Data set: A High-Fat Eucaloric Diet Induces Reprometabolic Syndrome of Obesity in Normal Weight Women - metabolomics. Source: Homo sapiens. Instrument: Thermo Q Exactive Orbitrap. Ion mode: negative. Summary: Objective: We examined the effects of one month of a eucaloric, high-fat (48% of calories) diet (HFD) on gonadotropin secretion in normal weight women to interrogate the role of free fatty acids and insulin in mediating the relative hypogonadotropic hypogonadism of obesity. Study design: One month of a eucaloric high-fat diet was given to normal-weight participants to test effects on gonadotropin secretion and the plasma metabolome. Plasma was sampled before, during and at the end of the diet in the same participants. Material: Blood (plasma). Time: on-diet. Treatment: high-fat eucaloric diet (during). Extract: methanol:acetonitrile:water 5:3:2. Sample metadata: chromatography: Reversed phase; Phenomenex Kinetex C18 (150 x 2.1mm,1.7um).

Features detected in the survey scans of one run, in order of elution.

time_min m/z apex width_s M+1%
1.02 180.041 1.9e4 32 -
1.02 159.102 1.2e4 13 -
1.02 159.040 2.5e4 41 -
1.02 136.990 2.0e4 44 -
1.02 115.002 1.9e4 11 -
1.02 125.928 1.0e4 4 -
1.02 165.030 9.6e3 16 -
1.03 207.051 9.8e3 23 -
1.04 168.989 9.2e3 5 -
1.05 118.926 1.9e5 2 -
1.05 133.051 1.8e4 39 -
1.05 136.936 1.4e4 38 -
1.05 144.056 1.1e4 9 -
1.05 104.952 1.1e4 16 -
1.05 169.025 1.1e4 26 -
1.05 203.001 5.1e4 6 -
1.05 156.040 3.2e4 39 -
1.05 145.051 2.6e4 22 -
1.05 118.013 2.4e4 29 -
1.05 137.054 1.9e4 20 -
1.05 76.002 1.8e4 39 -
1.05 160.051 1.7e4 24 -
1.05 158.056 1.3e4 24 -
1.05 137.023 1.3e4 7 -
1.05 159.066 1.1e4 25 -
1.05 111.044 1.1e4 31 -
1.05 141.091 1.0e4 13 -
1.05 125.023 1.0e4 13 -
1.05 96.044 9.3e3 4 -
1.06 182.056 3.0e4 35 -
1.06 220.960 2.8e4 37 -
1.06 116.933 2.4e4 43 -
1.06 136.014 1.9e4 32 -
1.06 167.056 1.7e4 19 -
1.06 190.954 1.2e4 10 -
1.06 171.077 1.1e4 14 -
1.06 197.067 1.0e4 5 -
1.08 114.030 2.9e4 33 -
1.08 156.004 2.0e4 40 -
1.08 140.034 1.6e4 39 -
1.08 207.942 1.6e4 27 -
1.08 205.073 1.5e4 33 -
1.08 138.018 1.4e4 39 -
1.08 108.027 1.3e4 22 -
1.08 180.077 1.2e4 8 -
1.08 118.950 1.0e4 3 -
1.09 100.998 1.3e5 12 -
1.09 124.014 3.4e4 30 -
1.09 170.056 3.3e4 39 -
1.09 135.019 3.3e4 41 -
1.09 168.041 3.1e4 28 -
1.09 142.025 2.6e4 35 -
1.09 130.013 2.4e4 34 -
1.09 131.035 2.1e4 15 -
1.09 171.040 2.0e4 39 -
1.09 114.038 1.9e4 37 -
1.09 167.045 1.8e4 29 -
1.09 121.003 1.7e4 37 -
1.09 92.032 1.5e4 32 -
1.09 126.038 1.4e4 33 -
1.09 176.045 1.4e4 11 -
1.09 125.054 1.3e4 26 -
1.09 195.052 1.2e4 28 -
1.09 162.934 1.1e4 10 -
1.09 112.026 1.0e4 21 -
1.09 112.022 9.9e3 11 -
1.10 243.909 4.7e4 34 -
1.10 132.019 1.2e4 27 -
1.11 100.003 1.2e5 38 -
1.11 117.066 5.0e4 35 -
1.11 90.008 2.6e4 17 -
1.11 69.016 2.5e4 48 -
1.11 112.014 2.0e4 42 -
1.11 123.030 1.7e4 26 -
1.11 153.041 1.3e4 23 -
1.11 117.931 1.3e4 20 -
1.11 147.067 1.2e4 32 -
1.11 189.077 1.1e4 17 -
1.11 183.052 9.5e3 4 -
1.11 118.926 1.9e5 5 -
1.11 173.957 1.7e5 38 14
1.11 115.014 6.6e4 38 -
1.11 84.019 3.5e4 35 -
1.11 139.014 2.8e4 33 -
1.11 133.040 2.4e4 35 -
1.11 160.938 2.3e4 37 -
1.11 234.920 2.3e4 29 -
1.11 144.040 1.7e4 30 -
1.11 94.040 1.6e4 38 -
1.11 221.957 1.5e4 26 -
1.11 196.072 1.3e4 11 -
1.11 292.946 1.1e4 8 -
1.11 129.066 9.6e3 4 -
1.12 154.025 2.3e4 28 -
1.12 123.038 1.4e4 29 -
1.12 151.014 1.1e4 5 -
1.14 128.979 1.1e4 10 -
1.14 96.976 1.0e5 29 -
1.14 88.003 8.4e4 39 -
1.14 90.018 7.7e4 35 -
1.14 66.008 2.7e4 35 -
1.14 107.035 2.7e4 21 -
1.14 193.072 2.6e4 25 -
1.14 310.902 2.4e4 32 -
1.14 106.013 2.2e4 28 -
1.14 113.071 2.1e4 17 -
1.14 121.051 2.1e4 27 -
1.14 126.055 1.7e4 24 -
1.14 150.001 1.2e4 19 -
1.14 337.797 9.7e3 9 -
1.14 81.008 9.3e3 3 -
1.15 92.024 3.5e5 42 5
1.15 218.963 1.5e5 37 -
1.15 232.979 5.5e4 37 -
1.15 97.003 4.7e4 36 -
1.15 109.003 2.6e4 39 -
1.15 134.895 2.5e4 14 -
1.15 204.063 2.1e4 12 -
1.15 206.944 1.9e4 30 -
1.15 92.973 1.7e4 40 -
1.15 157.024 1.4e4 34 -
1.15 207.077 1.4e4 18 -
1.15 215.914 1.3e4 28 -
1.15 171.066 1.1e4 28 -
1.16 84.008 2.3e5 42 -
1.16 232.925 7.7e4 38 -
1.16 144.922 6.8e4 37 -
1.16 141.985 5.9e4 43 -
1.16 112.003 5.1e4 33 -
1.16 110.974 3.5e4 29 -
1.16 197.903 3.1e4 31 -
1.16 147.044 2.3e4 13 -
1.16 149.936 2.1e4 32 -
1.16 145.024 2.0e4 29 -
1.16 149.035 2.0e4 22 -
1.16 146.922 2.0e4 18 -
1.16 193.926 1.9e4 17 -
1.16 156.943 1.9e4 37 -
1.16 219.963 1.6e4 37 -
1.16 145.032 1.5e4 40 -
1.16 292.892 1.5e4 33 -
1.16 184.072 1.5e4 35 -
1.16 255.233 1.4e4 32 -
1.16 157.051 1.3e4 25 -
1.16 187.062 1.3e4 15 -
1.16 169.086 1.3e4 3 -
1.16 200.067 1.2e4 11 -
1.16 278.930 1.2e4 35 -
1.16 147.040 1.1e4 7 -
1.16 183.040 1.0e4 9 -
1.16 109.014 1.0e4 21 -
1.16 182.988 9.6e3 3 -
1.16 276.879 9.3e3 5 -
1.16 96.027 9.2e3 19 -
1.16 99.027 2.5e4 36 -
1.16 194.056 1.9e4 21 -
1.16 92.964 1.8e4 22 -
1.16 155.070 1.7e4 34 -
1.16 214.072 1.6e4 14 -
1.16 186.051 1.2e4 31 -
1.17 208.934 2.6e4 37 -
1.17 177.041 1.3e4 33 -
1.17 181.072 1.0e4 13 -
1.17 195.939 9.7e3 10 -
1.17 128.009 9.6e3 5 -
1.17 147.030 9.6e3 5 -
1.18 282.042 9.4e3 2 -
1.18 232.059 3.7e4 13 -
1.18 162.030 1.6e4 34 -
1.18 147.920 1.2e4 8 -
1.18 198.051 1.2e4 15 -
1.18 116.078 1.1e4 11 -
1.18 141.091 1.0e4 14 -
1.18 172.964 9.9e3 3 -
1.19 154.946 2.1e5 40 -
1.19 177.077 1.3e4 29 -
1.20 275.881 1.6e4 22 -
1.20 79.956 1.5e4 17 -
1.20 131.035 1.4e4 8 -
1.20 168.910 1.3e4 16 -
1.20 199.919 1.1e4 4 -
1.20 143.034 1.0e4 4 -
1.21 260.060 2.1e4 13 -
1.21 99.990 1.7e4 26 -
1.21 233.924 1.3e4 31 -
1.21 80.000 1.1e4 3 -
1.21 157.005 1.0e4 20 -
1.22 187.015 1.4e4 7 -
1.22 83.026 1.2e4 11 -
1.22 190.050 9.8e3 13 -
1.23 188.010 1.7e5 17 10
1.23 174.954 1.4e5 38 -
1.23 158.938 3.7e4 40 -
1.23 200.952 1.4e4 26 -
1.23 192.928 1.4e4 31 -
1.23 290.894 1.3e4 14 -
1.23 190.928 1.1e4 18 -
1.23 172.965 1.1e4 10 -
1.23 244.028 1.0e4 6 -
1.23 199.170 9.6e3 5 -
